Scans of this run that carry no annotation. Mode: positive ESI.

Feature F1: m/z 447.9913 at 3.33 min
447.9907 999
421.0113 135
420.0069 543
402.0079 192
374.0234 145
235.0391 116
228.9981 112
220.9964 203
217.0074 102
216.0069 419
214.9863 246
206.0265 165
193.0128 144
187.9874 340
183.0121 98
170.0216 255
169.9861 102
169.0005 307
168.0053 197
144.0163 93
130.0076 267
116.0189 96

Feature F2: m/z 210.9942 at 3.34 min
210.9946 999
194.0213 12
193.9949 15
192.9910 115
191.9831 18
187.0014 18
183.0695 51
171.0090 15
170.0040 19
169.0021 189
167.9971 20
166.9888 27
165.9901 16
163.9696 14
154.0052 43
152.9997 16
139.9867 29
138.0667 36
114.0404 28
98.0177 59
87.0602 13
86.0570 139

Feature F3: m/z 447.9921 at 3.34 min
447.9926 999
421.0083 101
420.0093 440
402.0043 194
374.0217 102
303.0016 115
298.9918 153
255.0014 90
217.0018 118
216.0066 259
214.9836 185
207.0250 123
206.0290 193
187.9895 320
183.0119 108
170.0206 216
169.0020 216
168.0060 148
145.9968 178
144.0164 203
130.0072 375
116.0193 90

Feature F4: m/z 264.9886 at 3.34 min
264.9883 999
249.0974 40
236.0267 53
235.0202 49
223.0811 167
221.0697 49
216.9914 42
208.0658 45
203.9948 35
193.0841 54
190.9960 47
166.0161 35
153.0343 335
150.0238 33
146.9969 122
145.9957 132
138.0189 53
137.0093 40
127.9941 54
120.0274 68
115.0621 52
113.0093 31

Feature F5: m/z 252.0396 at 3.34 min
252.0393 943
131.0105 76
130.0070 999
124.0399 71
123.0374 762

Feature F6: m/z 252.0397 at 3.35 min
252.0397 999
131.0095 53
130.0075 665
124.0393 37
123.0375 548

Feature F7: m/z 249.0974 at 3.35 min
235.9967 42
218.1994 47
202.0330 40
193.0422 47
173.0786 160
173.0569 44
135.0335 57
130.0072 999
123.0362 524
122.0308 110
117.0398 138
115.0584 214
99.0387 47
84.0441 40
77.0222 71

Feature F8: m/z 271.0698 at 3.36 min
271.0700 999
256.1544 11
245.0186 20
227.0221 8
224.0711 10
199.0358 19
181.0248 20
172.0331 7
167.0009 10
158.9852 8
158.9648 10
157.9910 24
149.0289 9
143.9800 11
142.9952 7
131.0282 7
130.0088 41
127.9989 9
118.0156 15
116.0203 7
105.0219 10
88.0341 9

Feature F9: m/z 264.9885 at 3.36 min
264.9886 999
249.0954 98
237.9829 52
234.0042 50
231.9440 66
223.0792 124
220.0731 48
220.0408 48
207.0483 48
196.0501 61
174.0821 84
173.0789 136
166.0138 123
154.0446 54
153.0355 69
152.0255 91
138.0650 59
138.0188 58
120.0303 204
117.0403 70
115.0614 251
113.0103 52

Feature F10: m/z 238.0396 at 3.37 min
238.0401 999
179.0495 53
178.0444 635
148.0114 53
137.0362 33
136.0533 69
109.0150 31

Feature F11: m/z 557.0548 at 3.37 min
392.0536 55
361.0374 293
360.0357 999
296.0392 133
295.0374 626
264.0217 45
263.0233 238
245.0058 46
233.0256 138
229.0533 62
205.0447 69
198.0260 42
170.0434 78
136.0152 41
130.0091 52
125.9988 70
116.0187 41
86.0568 63

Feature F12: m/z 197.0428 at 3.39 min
197.0423 999
179.0412 18
179.0076 18
178.0678 22
178.0069 28
170.0158 22
169.0611 112
169.0303 19
163.0115 14
161.0352 18
155.0070 17
154.0036 99
142.0792 24
140.0115 17
133.0372 31
124.0602 42
120.0266 20
113.0149 25
109.0185 15
108.0185 48
100.0290 21
98.0153 125

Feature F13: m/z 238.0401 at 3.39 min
238.0399 999
183.9857 19
181.0068 36
179.0482 63
178.0453 476
177.0168 22
148.0086 34
147.0235 20
145.0102 41
143.9114 25
137.0504 20
136.0509 81
119.0364 34
109.0135 22

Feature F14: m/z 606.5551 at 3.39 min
594.0685 171
584.0743 239
583.0695 536
455.0659 225
365.0589 190
345.0349 180
344.0316 999
342.0320 183
337.0737 235
281.0658 172
253.0811 160
245.0233 180
230.0135 984
227.0050 358
217.0392 255
199.0230 142
183.0697 148
182.0377 197
154.0552 654
136.0157 688
120.0276 275
86.0582 197

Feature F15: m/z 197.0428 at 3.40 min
197.0428 999
177.9445 13
169.0590 117
166.0660 13
155.0027 18
154.0095 97
153.0142 20
151.0600 11
150.0253 15
141.8905 15
141.0773 34
139.0246 14
137.9937 15
129.9812 15
124.0588 38
110.0486 16
108.0228 16
105.0245 11
100.0309 33
98.0185 34
84.0441 11
83.0492 16

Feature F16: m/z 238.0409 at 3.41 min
238.0405 999
179.0460 80
178.0455 850
150.0583 41
148.0105 131
136.0516 97
109.0175 68

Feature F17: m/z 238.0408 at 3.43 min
238.0410 888
192.0593 53
179.0453 98
178.0451 999
154.0567 49
148.0093 97
136.0537 116
135.0449 51
133.0459 40
125.0406 47
119.0356 51
109.0522 55

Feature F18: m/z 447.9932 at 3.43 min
447.9920 429
421.0158 51
420.0126 122
374.0310 47
320.0050 44
319.0051 131
316.9776 132
273.0201 62
243.0071 66
229.0528 55
211.0289 43
188.9905 119
187.9890 999
183.0110 48
169.9824 45
169.0022 133
156.0119 81
145.9960 242
144.0174 122
143.0114 47
130.0080 116
118.0126 90

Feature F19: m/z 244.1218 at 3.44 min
244.1206 162
201.0530 77
199.1381 140
198.1358 999
159.0226 53
145.0138 47
132.0428 45
86.0583 53

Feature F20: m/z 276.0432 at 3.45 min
230.0547 46
229.0437 127
228.0611 115
182.0748 42
172.0021 55
159.0233 55
150.9939 55
149.9933 999
144.0156 80
132.9742 218
127.0558 131
104.0062 422
102.0099 43

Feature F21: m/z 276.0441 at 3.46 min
276.0435 75
274.1584 79
230.0560 60
229.0438 71
228.0596 205
172.0003 44
150.9975 74
149.9939 999
144.0191 79
132.9730 103
127.0567 137
104.0068 505
102.0115 53

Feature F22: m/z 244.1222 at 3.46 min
244.1198 260
217.0502 57
201.0493 100
199.1365 87
198.1373 999
159.0248 45
145.0118 89
120.0277 100
113.0112 98
86.0602 61

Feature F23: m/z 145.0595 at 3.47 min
145.0595 999
125.0425 31
109.0553 59
107.0250 40
103.0304 355
101.0157 40
89.0203 676
83.0125 83
75.0111 99

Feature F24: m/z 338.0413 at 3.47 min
338.0410 999
310.0605 23
309.0150 28
280.9933 21
248.0259 20
247.0256 206
219.0015 38
218.0363 32
217.9989 131
199.0367 38
191.0235 32
190.0149 139
182.0206 19
171.0163 26
170.0229 19
168.9834 23
167.9802 316
162.0315 104
161.9927 19
150.9858 31
136.0030 44
134.9967 54

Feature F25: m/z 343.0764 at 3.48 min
343.0746 72
335.0034 43
198.0627 669
184.0553 118
132.0437 376
119.0360 68
118.0344 999
86.0585 752
85.0272 95

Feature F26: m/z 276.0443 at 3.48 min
276.0431 147
274.1537 424
246.9692 151
240.9903 140
229.9953 137
229.0396 147
228.0484 210
213.9773 112
208.0515 112
189.8327 161
172.0007 158
160.9991 137
160.0035 133
149.9927 999
146.0155 144
145.0243 210
144.0158 196
139.0366 123
132.9642 137
127.0575 231
104.0071 165
80.9965 112

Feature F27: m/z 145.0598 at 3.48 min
145.0599 999
125.0405 42
121.0319 62
109.0532 77
107.0248 53
104.0317 32
103.0295 374
101.0143 61
97.0588 72
90.0242 45
89.0204 783
83.0482 37
83.0135 127
75.0117 188

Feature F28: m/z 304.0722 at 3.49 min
304.0718 999
276.0871 25
261.0362 39
259.0121 63
249.0344 21
248.0321 183
245.0042 23
242.9881 23
233.0032 37
232.0003 216
230.9930 90
219.0057 28
218.0020 24
216.9957 22
208.0541 40
204.9987 55
203.9938 51
190.0133 33
185.0003 19
183.9947 24
176.0066 41
165.0196 22

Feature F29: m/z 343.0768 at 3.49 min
341.0428 58
336.0060 68
335.0082 184
258.0743 102
241.1332 193
240.1293 999
239.9745 136
229.0618 65
221.9707 171
212.0506 99
198.0640 538
193.9926 55
184.0527 230
169.0172 56
156.0144 130
132.0446 525
119.0349 73
118.0354 718
116.0202 337
98.0183 58
86.0585 934
85.0282 53

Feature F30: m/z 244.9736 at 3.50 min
244.9748 999
242.9910 48
242.9479 46
233.0295 58
219.0149 30
217.0389 42
202.9275 29
198.1009 95
178.0130 38
168.0059 38
162.0354 40
156.0735 35
154.0054 75
127.0545 137
125.0267 31
120.0293 154
119.0551 31
119.0357 58
118.0358 469
113.0096 36
98.0173 55
86.0574 48

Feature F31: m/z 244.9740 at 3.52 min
244.9752 999
242.8983 34
242.0013 36
217.9932 43
216.9572 48
216.0536 42
204.9822 34
198.1392 87
197.0444 43
196.0258 47
190.9919 67
185.0060 33
154.0095 81
148.9534 45
145.9950 40
128.0570 38
128.0070 37
120.9836 34
120.0281 334
118.0361 90
113.0124 53
104.0045 35

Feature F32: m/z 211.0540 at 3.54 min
211.0544 999
183.0714 71
169.0041 43
156.0077 31
154.0085 38
138.0687 26
135.0291 45
122.0312 616
121.0229 131
114.0436 26
98.0170 68
86.0596 133

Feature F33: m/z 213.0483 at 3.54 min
213.0480 999
123.0346 27
122.0312 279
121.0236 42

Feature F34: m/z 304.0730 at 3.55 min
304.0737 999
302.0197 32
275.0464 45
249.0373 62
248.0337 637
219.0069 85
217.9993 103
191.0215 34
190.0189 85
162.0339 35
137.0111 38

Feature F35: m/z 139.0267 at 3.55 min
139.0270 999
122.0205 16
121.0235 363
111.9679 17
110.0378 21
110.0111 19
109.0287 112
108.0246 19
107.0181 19
96.0280 40
94.0241 39

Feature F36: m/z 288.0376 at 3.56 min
288.0380 289
243.0547 196
242.0519 999
200.0244 97
186.0117 277
172.0381 136
131.0292 61
129.0123 42
116.0202 70
110.0230 72
91.0136 43

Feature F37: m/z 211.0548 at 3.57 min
211.0548 999
200.0102 9
194.0435 10
192.9988 7
183.0728 58
183.0434 8
155.0839 21
154.0083 31
138.0717 22
136.0342 7
135.0592 8
132.9733 7
132.0093 6
129.0453 6
122.0329 39
121.0265 18
115.0418 9
114.0420 28
98.0193 45
87.0643 8
86.0591 160

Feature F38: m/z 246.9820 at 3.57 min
246.9820 999
229.9821 21
228.9795 42
227.9717 15
220.9893 16
219.9825 41
218.9982 269
217.9930 123
216.9841 33
215.9718 13
204.9978 26
203.9956 32
202.9862 13
192.9987 17
191.9996 43
190.9929 34
176.9934 16
165.9982 15
165.0007 67
155.0089 16
117.0066 13
104.9849 14

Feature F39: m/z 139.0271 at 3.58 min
139.0265 999
122.0280 42
121.0246 319
120.0172 21
111.0044 15
110.0346 18
109.0287 135
108.0233 23
107.0128 15
106.0060 13
97.9494 16
96.0255 19

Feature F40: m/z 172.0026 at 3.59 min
172.0027 840
145.0205 92
144.0186 999
143.0108 75
142.0014 40
117.0192 100
115.0028 49

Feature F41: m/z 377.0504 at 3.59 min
315.0140 149
288.0314 75
287.0297 240
232.0370 58
229.0580 126
219.9793 92
191.9955 153
184.0540 166
173.9910 41
167.0165 53
166.0161 861
148.0126 177
121.0311 71
120.0291 999
118.0350 89
86.0607 46

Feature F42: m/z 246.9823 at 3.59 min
246.9805 999
245.0091 120
235.0321 46
228.9815 74
225.9950 167
220.0010 96
219.0001 213
217.9974 77
216.9960 81
215.9771 46
204.0149 49
202.0349 42
196.0137 49
179.0663 59
165.0025 69
155.0118 57
137.0710 55
133.0391 53
120.0439 42
95.0356 40
93.0326 40
80.9587 49

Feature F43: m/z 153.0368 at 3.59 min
153.0368 999
141.0102 19
138.9979 13
138.9597 23
136.0409 23
135.0335 203
133.0181 16
127.0564 19
125.9234 15
124.0380 24
123.9835 26
123.0379 226
122.0330 24
121.0189 18
120.0115 40
110.0368 15
109.0305 21
96.0310 18
82.0261 18
80.0165 18

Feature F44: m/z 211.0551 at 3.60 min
211.0554 999
194.0349 7
189.0021 7
183.0727 37
168.0869 6
167.0851 17
156.0707 7
155.0945 7
154.0077 29
153.0003 24
138.9821 6
138.0679 34
137.0865 6
127.0338 17
122.0329 22
121.0241 9
114.0417 31
98.0548 14
98.0179 42
95.0430 6
87.0609 22
86.0597 118

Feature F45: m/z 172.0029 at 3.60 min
172.0026 987
159.0346 46
154.0008 59
145.0226 87
144.0202 999
143.0115 94
132.9944 58
118.0131 47
117.0185 134
115.0045 109

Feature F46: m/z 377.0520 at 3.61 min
316.0135 71
315.0158 400
288.0308 98
287.0303 545
255.9881 182
229.0581 348
219.9792 285
191.9974 350
184.0558 268
183.0715 83
167.0469 136
167.0196 79
166.0158 903
149.0146 149
148.0134 999
144.0198 211
130.9933 71
125.0186 75
121.0328 75
120.0292 933
118.0372 87
86.0600 104

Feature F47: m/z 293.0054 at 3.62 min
293.0034 150
276.0054 128
275.0026 741
266.0242 87
265.0221 519
259.9858 56
247.0220 190
232.0007 96
230.9956 74
172.0040 78
160.0070 68
148.9812 73
148.0108 64
147.9765 899
146.0354 810
145.0238 63
144.0194 165
142.0049 64
130.0092 60
119.9933 999
118.0121 52
92.0090 67

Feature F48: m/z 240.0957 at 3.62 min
240.0952 999
222.0891 142
209.9739 50
209.0424 41
208.9729 584
207.0205 28
194.0003 25
158.0111 28
153.0051 57
151.9958 138
135.0117 26
124.0256 37
117.0197 25
110.0119 66
99.9972 193
98.0183 67
97.0588 33
96.0036 58
93.0276 52
86.0620 37
82.0273 26
81.9935 73

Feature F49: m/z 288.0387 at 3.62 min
288.0389 195
251.0422 73
243.0556 260
242.0518 999
223.0627 133
214.0680 178
200.0240 56
187.0201 56
186.0132 261
178.0576 49
174.0191 55
172.0388 163
172.0044 83
158.0277 43
157.0017 62
131.0296 127
129.0139 65
116.0201 154
110.0230 155
86.0600 74
84.0433 41

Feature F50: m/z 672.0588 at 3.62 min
377.0309 116
376.0300 523
344.0383 44
298.0392 70
297.0353 450
270.0563 53
269.0533 170
262.0172 40
261.0142 235
244.0283 42
233.0285 122
185.0013 90
183.9986 999
156.0139 45
136.0196 42
116.0215 66

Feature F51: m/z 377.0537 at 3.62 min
377.0583 940
315.0150 225
287.0339 257
258.0093 110
255.9889 169
241.9783 999
230.0611 80
229.0594 252
219.9810 119
191.9927 136
184.0921 205
167.0485 139
167.0156 80
166.0153 224
162.0245 450
149.0158 101
148.0138 945
144.0204 312
130.9932 157
120.0297 468
93.9870 132
86.0577 296

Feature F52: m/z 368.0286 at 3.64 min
301.0014 114
273.0200 273
251.9981 119
250.9974 999
241.0150 72
229.0584 182
207.0252 104
205.9673 49
195.0313 264
187.9673 52
184.0197 754
183.0738 44
166.0166 178
125.0544 129
124.0227 44
118.0357 55
86.0564 60

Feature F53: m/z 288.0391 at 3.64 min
270.1300 158
253.9950 182
252.9894 197
251.0458 498
243.0476 312
242.0511 999
240.9767 174
223.0617 573
207.0055 391
200.0253 150
186.0142 276
172.0405 296
156.0189 194
145.0229 182
144.0211 150
129.0142 205
117.0267 158
116.0209 735
111.0290 190
110.0261 395
86.0619 237
84.0409 174

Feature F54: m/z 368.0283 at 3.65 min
301.0050 106
273.0201 128
252.0020 98
250.9973 999
241.0186 56
229.0575 141
223.0152 59
195.0304 168
184.0202 420
183.0723 47
166.0137 75
125.0544 52

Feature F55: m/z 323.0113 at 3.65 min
323.0112 999
292.9559 20
277.0287 64
276.0237 155
275.9835 17
248.9935 13
248.0376 53
236.1081 13
184.0071 18
169.0091 25
168.0153 14
166.0124 14
162.0044 13
144.0221 23
131.0286 17
130.0052 24
129.0140 17
128.0055 13
120.0285 21
115.0382 17
92.0177 13
91.0171 27

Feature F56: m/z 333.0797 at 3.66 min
333.0813 58
316.9612 41
234.0507 50
221.0437 111
220.0411 999
174.0548 234
86.0594 65

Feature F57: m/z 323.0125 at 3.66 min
323.0121 999
321.0368 14
295.0169 14
277.0266 106
276.0222 330
251.0228 28
248.0412 67
190.8831 20
157.0244 20
144.0184 17
131.0305 41
130.0126 17
129.0121 51
91.0161 50
86.0593 17

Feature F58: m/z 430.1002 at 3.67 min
341.0426 46
204.0010 113
185.9978 448
168.9996 53
167.9961 363
156.0000 42
144.0045 357
138.9988 97
137.9966 999
126.9861 41
126.0011 207
108.9829 69
98.0164 105

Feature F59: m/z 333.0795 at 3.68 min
333.0756 75
234.0556 53
221.0442 111
220.0413 999
174.0545 330
119.0218 42
98.9407 56
86.0587 121

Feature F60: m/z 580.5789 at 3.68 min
344.0389 190
342.0378 68
245.0261 45
236.0480 155
235.0463 999
229.0180 45
227.0079 114
207.0625 361
199.0235 67
179.0781 169
120.0297 101
101.0274 42
86.0594 83
84.0073 42

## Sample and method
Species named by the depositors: Escherichia coli
Acquired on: maXis 4G
Study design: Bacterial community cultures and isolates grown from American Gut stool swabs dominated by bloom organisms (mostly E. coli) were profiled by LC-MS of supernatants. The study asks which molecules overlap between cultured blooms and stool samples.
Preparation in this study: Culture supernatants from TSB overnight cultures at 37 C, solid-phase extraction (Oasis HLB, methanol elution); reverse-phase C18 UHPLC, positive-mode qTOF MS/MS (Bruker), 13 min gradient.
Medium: tryptic soy broth
Extract: solid-phase extraction, methanol eluate
Material: culture supernatant
Data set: AMG Bloom Attack
Tags: bacteria, cultures, bloom
